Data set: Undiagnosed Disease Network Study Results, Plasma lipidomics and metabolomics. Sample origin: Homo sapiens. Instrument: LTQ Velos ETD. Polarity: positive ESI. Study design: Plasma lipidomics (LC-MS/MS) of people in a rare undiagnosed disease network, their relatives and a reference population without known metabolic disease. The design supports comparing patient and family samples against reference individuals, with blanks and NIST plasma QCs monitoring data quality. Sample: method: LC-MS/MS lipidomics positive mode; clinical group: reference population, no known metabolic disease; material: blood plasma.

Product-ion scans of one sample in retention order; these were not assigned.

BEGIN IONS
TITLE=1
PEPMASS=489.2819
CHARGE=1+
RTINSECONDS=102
123.0874 55
227.1273 55
255.1646 64
299.1716 55
359.2743 179
369.2129 73
391.1535 87
401.2045 90
412.3828 106
415.2433 78
428.6907 86
429.3342 187
431.2701 277
443.2471 98
445.3783 110
453.1880 65
454.1994 145
471.2849 997
472.2233 727
477.8057 104
480.7783 999
481.3997 82
END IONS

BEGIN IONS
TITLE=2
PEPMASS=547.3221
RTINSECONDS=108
169.1539 91
269.2134 140
359.1632 91
361.1881 142
362.2805 87
415.3392 91
417.1927 435
433.2509 113
443.3479 103
449.1779 130
459.3863 143
470.1810 118
473.3635 192
487.3567 407
489.4041 210
503.2991 164
511.3355 103
512.2550 331
529.2455 999
530.2549 909
536.1512 130
538.2260 167
END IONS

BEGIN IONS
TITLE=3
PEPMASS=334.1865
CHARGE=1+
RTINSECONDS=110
81.0931 61
97.0801 357
99.0805 187
101.1173 236
111.1058 109
113.0926 255
123.1357 105
131.1525 63
139.1191 69
141.1415 63
149.1501 183
157.0349 201
161.8932 49
167.1965 96
169.1288 271
171.1626 240
204.2507 74
215.2051 180
242.8622 55
299.1761 241
316.1676 347
317.2273 999
END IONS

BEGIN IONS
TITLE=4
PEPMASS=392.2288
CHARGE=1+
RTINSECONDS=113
97.0739 140
99.0106 206
101.1030 101
111.0899 102
113.0412 219
115.0557 125
123.0968 99
125.0970 84
127.0842 103
141.0991 97
149.0779 80
157.0261 218
169.1148 73
262.1040 91
280.1690 99
329.2843 129
332.1638 88
341.1597 80
348.2925 71
357.1726 315
374.2747 532
375.1614 999
END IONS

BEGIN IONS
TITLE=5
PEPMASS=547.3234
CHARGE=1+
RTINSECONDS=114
251.0768 83
255.1873 91
343.3427 105
373.1147 82
415.3169 109
417.2349 355
447.1335 110
449.1538 78
459.3152 100
470.4153 104
471.3888 140
473.3542 80
487.3106 271
489.3188 125
494.4703 91
503.1257 102
511.5933 84
512.3205 359
529.2473 999
530.2889 776
536.4341 132
538.7092 176
END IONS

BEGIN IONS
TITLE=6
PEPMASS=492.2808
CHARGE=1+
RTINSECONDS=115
109.0920 87
111.1099 164
113.1001 191
115.0647 91
123.0158 216
125.1349 105
131.0890 83
137.0192 92
153.1249 88
157.0920 131
171.2012 88
248.1695 109
362.2521 256
415.2851 173
425.3414 96
429.1643 89
432.2638 329
433.2135 94
457.1848 463
473.4490 187
474.3799 766
475.2419 999
END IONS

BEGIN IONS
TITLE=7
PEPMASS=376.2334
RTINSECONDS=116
97.0566 84
99.0686 336
111.0809 54
113.0786 95
115.0765 54
123.1041 62
141.1296 64
157.0656 500
169.1177 63
171.1422 82
246.2004 41
299.1593 86
301.1880 40
316.3356 50
340.2181 40
341.2076 380
357.3745 42
359.2086 999
END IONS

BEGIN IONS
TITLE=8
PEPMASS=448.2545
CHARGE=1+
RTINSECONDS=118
97.0249 123
99.1053 141
109.0331 109
111.0776 98
113.0726 102
115.0839 122
123.0476 161
125.0159 98
141.0063 130
153.0545 72
157.0699 120
169.0943 231
187.1143 65
204.1510 82
318.2181 217
371.1780 139
388.3018 87
397.2372 67
413.2382 327
430.3201 234
431.1795 999
448.2495 368
END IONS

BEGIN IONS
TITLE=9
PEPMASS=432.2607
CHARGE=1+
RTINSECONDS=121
303.2467 63
319.1934 64
321.0051 67
333.1755 49
335.1999 52
345.1364 66
356.2366 56
359.3372 43
373.2782 143
375.2739 69
382.2564 40
387.3640 62
389.3354 98
397.3553 132
398.2240 98
415.2531 693
416.2763 999
END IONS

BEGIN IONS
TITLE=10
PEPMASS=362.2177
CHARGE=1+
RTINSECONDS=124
97.0556 163
99.0862 202
101.0655 130
113.1203 170
115.1144 85
123.1524 124
139.1452 45
141.1120 60
157.0885 124
215.1442 75
232.2436 68
271.0291 54
295.2088 61
299.2125 56
302.1516 86
305.0901 41
317.2184 48
327.2869 120
345.1577 999
362.2206 558
END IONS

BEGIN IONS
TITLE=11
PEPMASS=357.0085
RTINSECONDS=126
241.0119 60
247.1708 143
267.1029 55
295.0235 431
297.0726 594
310.2345 87
311.0392 999
313.0549 142
338.0968 45
339.0470 617
END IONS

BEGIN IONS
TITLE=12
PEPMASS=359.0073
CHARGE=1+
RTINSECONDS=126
243.0844 44
247.1312 163
269.1414 55
297.0197 405
298.0459 71
299.0190 579
311.9790 135
313.0222 999
315.0980 153
340.0888 95
341.0624 742
END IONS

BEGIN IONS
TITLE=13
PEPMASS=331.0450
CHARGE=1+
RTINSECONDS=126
181.0658 156
183.0450 66
199.0765 72
207.0452 194
225.0557 726
227.0350 57
243.0664 253
251.0351 205
269.0457 652
271.0249 41
287.0563 999
331.0465 385
END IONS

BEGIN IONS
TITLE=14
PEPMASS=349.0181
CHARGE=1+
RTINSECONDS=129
215.0340 52
261.0181 212
305.0235 999
331.1693 46
END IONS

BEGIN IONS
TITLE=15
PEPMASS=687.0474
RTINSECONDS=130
287.0552 30
331.0452 116
332.0484 16
394.9658 16
526.0166 6
535.0483 8
554.0085 24
567.0432 17
579.0416 18
597.0519 18
641.0427 23
687.0474 999
END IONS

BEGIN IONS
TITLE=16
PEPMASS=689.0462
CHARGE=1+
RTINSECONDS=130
225.0551 29
243.0653 16
269.0450 28
287.0558 155
288.0589 18
331.0456 332
332.0491 40
396.9556 22
414.9660 33
432.9763 18
466.0130 20
484.0265 18
528.0144 28
537.0507 28
555.0097 18
556.0091 76
569.0412 41
574.0202 19
581.0417 47
599.0519 40
643.0400 33
689.0465 999
END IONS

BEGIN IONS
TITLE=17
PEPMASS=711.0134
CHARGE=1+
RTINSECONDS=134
354.9720 300
356.0046 41
356.9902 238
665.0671 79
675.3691 53
679.2448 73
692.1429 59
693.3757 999
694.3771 368
END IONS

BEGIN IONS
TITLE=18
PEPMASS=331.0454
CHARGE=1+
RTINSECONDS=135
225.0662 54
269.0188 117
287.0241 999
END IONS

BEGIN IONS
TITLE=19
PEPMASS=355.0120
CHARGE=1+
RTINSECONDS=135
163.1931 60
213.0808 48
227.0962 46
237.0983 60
239.1232 69
246.9919 54
249.2756 42
277.0746 46
293.0216 410
294.9988 558
307.2125 42
309.0641 999
311.1166 158
319.2170 65
327.1948 72
337.1450 824
END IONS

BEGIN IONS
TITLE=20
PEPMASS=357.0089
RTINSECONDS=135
113.0492 53
143.0636 80
169.1382 83
183.1618 48
240.9532 44
243.2426 52
247.1290 48
257.1078 92
295.0721 479
295.8938 55
297.0743 510
310.2839 92
311.0799 800
312.0807 80
313.0824 77
325.2028 56
338.3655 203
339.1370 999
340.2373 149
END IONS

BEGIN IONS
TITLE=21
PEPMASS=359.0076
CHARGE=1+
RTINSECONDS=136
213.1643 47
243.1034 79
247.2188 83
249.0362 46
253.1754 49
255.1395 43
288.1207 51
295.1237 43
297.0985 230
299.0373 368
313.0931 473
315.1655 142
323.2205 49
327.3558 68
329.2379 48
340.2082 112
341.1455 999
342.3153 630
END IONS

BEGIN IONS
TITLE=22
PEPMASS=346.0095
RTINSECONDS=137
112.0996 268
186.0090 50
186.0454 92
199.0169 57
212.0247 87
214.0397 99
229.9989 77
243.0069 189
258.0302 999
302.0197 704
END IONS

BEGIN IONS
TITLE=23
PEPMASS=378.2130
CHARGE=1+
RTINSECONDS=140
95.1297 69
97.1088 155
99.1192 240
101.0776 87
113.1382 91
115.0439 125
137.1701 61
155.1549 57
157.1218 305
167.1970 56
220.2053 61
248.1949 86
285.1911 77
301.2377 72
315.1857 57
318.3197 57
333.2401 68
343.2227 230
350.4074 61
359.3116 86
360.2509 539
361.2316 999
END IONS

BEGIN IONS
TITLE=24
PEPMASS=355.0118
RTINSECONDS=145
195.1456 49
199.1923 44
227.1533 43
229.1917 46
247.1829 50
255.1402 97
267.1136 89
277.2477 44
281.1967 53
293.0503 174
295.1085 281
297.2536 46
299.2675 42
309.0993 463
311.0729 88
313.2208 43
319.2875 104
323.2385 44
327.2446 48
337.2517 999
338.2748 77
END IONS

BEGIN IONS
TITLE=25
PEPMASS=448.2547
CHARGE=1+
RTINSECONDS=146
97.1027 112
99.0511 112
109.1159 69
111.0381 69
113.0517 107
115.0569 141
116.0512 77
123.1365 101
141.0471 69
157.0217 151
169.1487 227
204.1783 66
318.2200 259
355.2740 111
371.2320 147
381.2536 66
395.2921 219
412.3571 99
413.2264 295
429.2310 82
430.3036 414
431.2388 999
END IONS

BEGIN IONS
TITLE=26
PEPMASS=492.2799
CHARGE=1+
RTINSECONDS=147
111.0491 109
113.0348 116
115.1081 78
116.1428 107
123.0943 169
132.1142 84
147.0573 142
157.0128 193
283.2119 72
362.2987 297
381.2036 136
399.2762 226
415.2291 169
429.2231 89
432.3391 226
439.3130 295
456.2965 157
457.2632 434
460.2478 82
473.2868 181
474.3471 960
475.2429 999
END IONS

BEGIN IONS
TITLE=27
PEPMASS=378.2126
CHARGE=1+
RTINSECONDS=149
99.0636 433
101.0809 199
111.1282 181
113.1553 236
115.0945 371
123.0866 261
129.1529 83
139.1389 122
141.1590 147
157.1287 410
159.1637 96
246.2302 110
247.1931 99
248.1463 303
285.2660 175
290.1790 94
301.2439 117
332.1775 87
333.1200 162
342.3455 107
360.2438 999
361.1754 777
END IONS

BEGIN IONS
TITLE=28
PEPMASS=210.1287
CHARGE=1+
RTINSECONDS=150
149.0790 58
150.0853 161
151.0916 73
191.0897 292
192.0959 999
193.1021 496
END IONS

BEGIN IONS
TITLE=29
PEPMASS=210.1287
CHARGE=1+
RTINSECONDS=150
191.0995 274
192.1085 999
193.0822 468
END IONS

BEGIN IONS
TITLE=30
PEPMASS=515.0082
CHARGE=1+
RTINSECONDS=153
104.9923 314
186.9957 999
268.9988 477
END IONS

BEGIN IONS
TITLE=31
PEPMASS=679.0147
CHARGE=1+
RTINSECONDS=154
104.9922 114
186.9958 507
268.9989 999
END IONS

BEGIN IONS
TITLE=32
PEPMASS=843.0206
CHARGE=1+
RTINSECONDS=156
514.9808 152
596.9861 42
678.9938 999
760.4232 69
761.0374 356
END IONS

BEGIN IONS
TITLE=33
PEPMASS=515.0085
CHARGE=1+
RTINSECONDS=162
104.9923 324
186.9958 999
268.9989 491
END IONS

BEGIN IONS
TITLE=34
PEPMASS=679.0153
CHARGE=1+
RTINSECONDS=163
104.9922 117
186.9957 487
268.9988 999
350.9185 43
END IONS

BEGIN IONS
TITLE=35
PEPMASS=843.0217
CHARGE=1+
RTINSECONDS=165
515.0165 140
597.0281 44
679.0342 999
760.9946 414
END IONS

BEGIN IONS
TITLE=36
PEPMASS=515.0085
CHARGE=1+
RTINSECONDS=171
104.9922 305
186.9957 999
268.9160 60
268.9988 464
271.0955 41
385.1624 54
END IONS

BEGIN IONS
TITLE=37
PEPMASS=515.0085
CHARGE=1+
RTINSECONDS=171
269.1260 80
271.0781 89
311.2979 58
325.2521 61
327.1364 58
351.0611 113
369.1877 47
383.1890 79
385.1829 246
427.3325 97
432.9838 999
441.2268 81
END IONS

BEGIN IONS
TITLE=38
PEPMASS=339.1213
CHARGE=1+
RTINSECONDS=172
123.0420 53
137.0366 14
137.0575 22
139.0157 26
175.0344 73
180.0550 15
181.0837 14
193.0844 35
207.0996 13
209.0579 30
209.0789 109
223.0946 18
225.0530 124
251.0871 29
251.1256 47
251.1646 15
256.9653 39
267.1214 14
278.8719 24
279.1206 50
296.8824 18
339.1192 999
END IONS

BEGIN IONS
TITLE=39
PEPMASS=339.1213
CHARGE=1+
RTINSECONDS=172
123.0034 160
137.0044 156
139.0170 158
153.0760 89
181.0377 152
191.1805 63
193.0490 140
195.1306 92
207.1891 119
209.0625 689
223.1476 116
225.0266 999
239.1618 168
251.1101 562
257.0247 209
265.1896 204
267.2046 186
279.0921 552
281.0631 173
293.1924 166
307.1211 77
321.2014 648
END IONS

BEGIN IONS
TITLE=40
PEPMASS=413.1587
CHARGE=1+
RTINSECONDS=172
123.0419 92
137.0367 56
137.0574 56
139.0160 65
180.0552 73
197.0792 64
209.0582 64
209.0788 88
223.0736 126
223.0939 60
225.0530 278
253.0842 229
267.1190 102
281.0796 58
283.0953 246
299.0888 77
301.1410 71
325.1050 60
325.1421 83
325.1635 71
339.1201 161
413.1553 999
END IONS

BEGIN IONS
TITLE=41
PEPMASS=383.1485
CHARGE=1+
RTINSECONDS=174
123.0226 206
137.1305 173
139.0113 174
153.0909 109
181.1860 146
195.1084 171
209.1747 122
225.0959 117
237.1576 115
251.1248 234
253.1084 999
267.1842 116
269.1202 221
281.2824 113
295.1739 496
301.1859 101
309.1048 403
323.1990 434
325.2010 207
337.2810 102
347.2661 101
365.2639 730
END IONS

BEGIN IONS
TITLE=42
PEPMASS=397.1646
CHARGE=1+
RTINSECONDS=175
137.0305 183
193.1564 167
195.0500 168
197.1451 123
207.0981 261
209.1119 406
223.1037 138
225.0996 204
237.1142 180
239.1374 183
251.1075 156
253.1849 122
267.1118 999
283.1403 568
297.2094 129
309.1720 563
323.1445 479
325.2198 168
337.1925 559
339.1658 195
351.2655 170
379.2399 739
END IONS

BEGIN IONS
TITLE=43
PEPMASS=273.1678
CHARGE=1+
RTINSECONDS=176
147.0864 42
175.1335 78
190.9985 57
199.1831 72
211.2018 84
213.2244 153
214.0811 50
215.1366 212
227.1550 212
228.9582 74
231.1591 93
237.2893 65
241.0858 58
245.2092 74
255.1371 999
256.1456 486
END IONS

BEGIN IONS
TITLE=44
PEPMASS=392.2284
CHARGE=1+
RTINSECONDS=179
97.1052 93
99.0348 189
109.1322 66
111.1157 83
113.0296 201
115.1265 96
123.1559 97
127.0096 73
131.1351 50
149.0095 71
157.1500 194
169.1343 99
262.1909 50
329.3221 66
332.1230 134
333.1642 76
334.1984 47
341.2509 71
357.1564 288
373.4233 92
374.2576 436
375.2253 999
END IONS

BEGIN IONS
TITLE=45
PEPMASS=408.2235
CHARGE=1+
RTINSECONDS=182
97.0789 309
99.0354 149
111.1531 132
115.0817 392
123.0493 176
125.1349 164
131.1359 146
155.1982 119
157.0588 244
169.0697 262
171.1422 169
257.2421 136
278.1781 147
293.2668 119
347.3003 130
348.2231 230
349.2575 116
357.1767 205
373.2707 150
389.3025 413
390.2940 999
391.1909 924
END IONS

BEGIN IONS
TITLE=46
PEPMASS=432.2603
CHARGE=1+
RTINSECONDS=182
97.0648 713
98.9842 687
99.0438 999
101.0599 429
111.0446 319
113.0596 887
117.9821 263
123.0813 612
191.7818 267
197.0804 374
271.0928 349
345.1369 458
373.1688 361
END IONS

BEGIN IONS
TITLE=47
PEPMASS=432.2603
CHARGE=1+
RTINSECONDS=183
113.0814 50
243.1064 78
271.0691 78
275.2051 50
289.2482 58
303.1867 95
319.0121 87
321.0569 75
323.0437 50
333.2244 61
335.1964 52
345.1732 285
359.1590 64
369.3364 52
373.1040 257
375.2312 141
387.2328 125
389.2675 73
397.2928 132
398.1888 129
415.1899 999
416.2825 899
END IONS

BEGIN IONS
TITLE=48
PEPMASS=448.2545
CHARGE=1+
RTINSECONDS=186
97.0903 147
99.0547 192
101.0793 85
109.1343 102
111.1442 78
113.0294 106
115.0139 142
123.0700 95
125.0420 77
141.1124 91
157.0756 115
169.1195 243
187.1901 90
204.1011 69
318.2133 275
371.3094 84
381.2797 96
397.1371 66
413.2301 350
429.4514 77
430.4789 486
431.2718 999
END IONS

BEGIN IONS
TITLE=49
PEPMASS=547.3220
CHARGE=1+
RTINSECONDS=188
211.1210 48
269.1199 57
271.0910 47
303.2041 42
327.2076 42
341.1225 52
343.1275 69
357.1356 169
401.1950 50
417.2065 367
449.1356 51
459.1861 133
473.0439 58
487.0789 136
489.2361 68
501.1487 52
503.2271 47
512.3341 101
515.3773 56
529.2228 436
530.2698 267
547.3170 999
END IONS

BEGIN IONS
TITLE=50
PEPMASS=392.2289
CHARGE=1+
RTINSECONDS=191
101.1321 100
111.1307 133
113.1060 317
115.1173 140
123.0759 127
125.1657 102
127.1064 83
149.0594 84
153.1977 77
157.1490 230
167.2050 71
169.1924 90
171.1636 76
262.2375 135
332.2311 130
337.1276 144
341.2303 144
356.2611 87
357.2910 369
373.4121 73
374.3011 536
375.2371 999
END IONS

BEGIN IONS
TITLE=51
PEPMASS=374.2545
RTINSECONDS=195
113.0433 138
123.0691 45
146.1475 619
169.1148 76
297.2237 121
339.2644 183
356.3979 197
357.1922 999
END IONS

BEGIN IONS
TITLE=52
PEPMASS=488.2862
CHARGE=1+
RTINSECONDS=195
213.1238 93
271.1899 109
283.1631 223
285.1704 122
299.1959 330
357.2227 95
359.1969 464
389.2516 100
391.0864 123
401.1450 358
413.5009 100
415.2936 170
429.1833 403
431.3452 178
443.3553 162
445.2976 208
453.4045 150
454.3781 259
457.3280 98
471.3015 999
472.2991 763
480.8769 785
END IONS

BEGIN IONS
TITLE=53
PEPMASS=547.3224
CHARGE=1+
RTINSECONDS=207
227.1000 92
269.0291 101
309.2503 85
341.1675 84
357.1737 183
359.2602 90
397.2588 110
401.2947 95
417.2276 684
433.3649 112
443.2319 129
449.2763 161
459.3388 220
470.3299 114
487.2574 296
489.2752 108
503.1467 191
511.4018 118
512.3865 292
528.6395 260
529.4020 999
530.3903 851
END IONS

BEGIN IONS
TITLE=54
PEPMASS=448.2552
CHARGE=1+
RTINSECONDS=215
97.0117 129
99.0317 168
101.0642 75
109.0988 111
111.0633 89
113.0209 118
115.1199 122
123.1121 159
125.0274 85
141.0439 129
156.9965 106
169.0590 256
204.1170 78
301.1505 87
318.1676 307
371.1748 161
381.1662 93
388.2136 73
413.2093 370
429.4550 73
430.4719 337
431.2299 999
END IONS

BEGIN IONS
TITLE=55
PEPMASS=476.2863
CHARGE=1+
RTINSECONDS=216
113.1091 46
123.0743 53
271.1880 69
307.1281 51
346.2538 46
347.2520 133
377.2705 77
389.2948 94
400.2664 46
403.1472 63
405.1222 48
415.2418 57
416.3190 57
417.1762 214
419.3349 131
431.2935 79
433.1778 64
441.2484 80
442.3001 92
458.3813 133
459.2924 999
460.2677 557
END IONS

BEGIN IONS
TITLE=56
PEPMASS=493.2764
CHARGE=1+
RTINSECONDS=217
97.0647 82
99.0439 91
113.0599 106
121.1011 51
123.0417 90
123.0810 88
163.0743 63
177.8540 55
233.1161 69
249.1145 50
251.1248 56
293.3082 49
351.1432 45
363.1806 58
376.2817 45
407.4378 42
414.2610 46
493.2816 999
END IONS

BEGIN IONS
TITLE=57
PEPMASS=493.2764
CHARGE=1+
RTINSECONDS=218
279.1965 107
291.1132 107
293.3287 113
307.2644 103
319.2792 101
321.2339 157
323.2123 99
335.2359 156
363.1477 425
379.2938 219
393.2985 215
395.2445 117
405.2531 234
419.2549 103
431.3151 127
433.3086 545
435.3289 261
447.3307 121
449.3424 102
474.4948 356
475.3039 999
476.2420 300
END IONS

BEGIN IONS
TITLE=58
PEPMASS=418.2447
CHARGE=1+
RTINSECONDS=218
123.1330 52
157.1962 53
195.1642 53
221.1580 49
289.1636 93
293.1636 51
305.2236 57
313.0756 48
319.1743 54
321.2140 63
331.3130 95
342.1778 63
344.9822 113
359.1630 210
361.2255 194
373.3133 151
375.3136 61
383.1987 177
384.2904 188
391.2987 55
401.2752 999
402.1855 492
END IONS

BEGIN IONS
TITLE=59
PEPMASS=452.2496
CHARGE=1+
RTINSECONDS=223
99.0296 372
101.1097 137
109.1457 100
111.1477 222
113.0845 421
115.0734 103
122.9810 358
141.1178 109
157.0327 321
322.1707 289
355.0579 96
364.2782 148
391.4513 105
392.2838 357
393.2682 99
401.4543 95
408.1094 101
417.3667 203
418.3741 156
433.3725 343
434.3192 999
435.2884 593
END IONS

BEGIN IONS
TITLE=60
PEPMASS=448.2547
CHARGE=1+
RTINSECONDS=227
99.0276 144
101.0587 78
109.0772 93
113.0255 130
115.0311 146
123.0976 115
125.1483 67
141.0957 100
157.0311 104
169.0656 230
171.0956 73
187.0528 81
204.0600 104
318.1156 307
371.1837 123
392.0569 159
397.2758 65
403.3463 61
413.1961 279
429.4225 79
430.3368 307
431.2141 999
END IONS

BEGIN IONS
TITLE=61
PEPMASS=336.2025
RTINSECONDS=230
97.0395 72
99.0259 73
101.1211 87
111.1396 47
113.1374 60
115.1273 91
131.0687 62
157.0715 52
191.1957 48
201.1301 50
204.1621 50
222.2260 80
248.2498 105
264.2610 43
276.1402 88
278.2667 76
290.2222 65
300.2375 140
301.1273 69
304.3353 55
318.2265 999
319.0880 517
END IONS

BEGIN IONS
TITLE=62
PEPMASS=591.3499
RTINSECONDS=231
273.0004 116
347.1055 93
401.2236 101
417.3814 95
461.3067 578
462.2543 127
475.3365 107
477.3341 116
491.4368 102
493.1830 216
503.3464 196
515.4130 117
517.2479 112
531.1870 359
533.3279 299
547.3342 173
555.4021 163
556.3365 289
559.1117 102
573.3088 999
574.3303 806
582.7728 150
END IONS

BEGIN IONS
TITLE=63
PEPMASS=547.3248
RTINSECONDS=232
271.2152 65
303.1406 84
335.3266 72
341.0253 78
357.3222 72
417.2440 558
418.3083 183
447.2412 67
449.2863 107
459.2632 209
470.3055 71
485.6503 69
487.3668 193
489.2387 183
501.4785 79
503.3525 128
511.4164 136
512.3745 215
515.4670 72
528.7427 234
529.4206 999
530.3577 863
END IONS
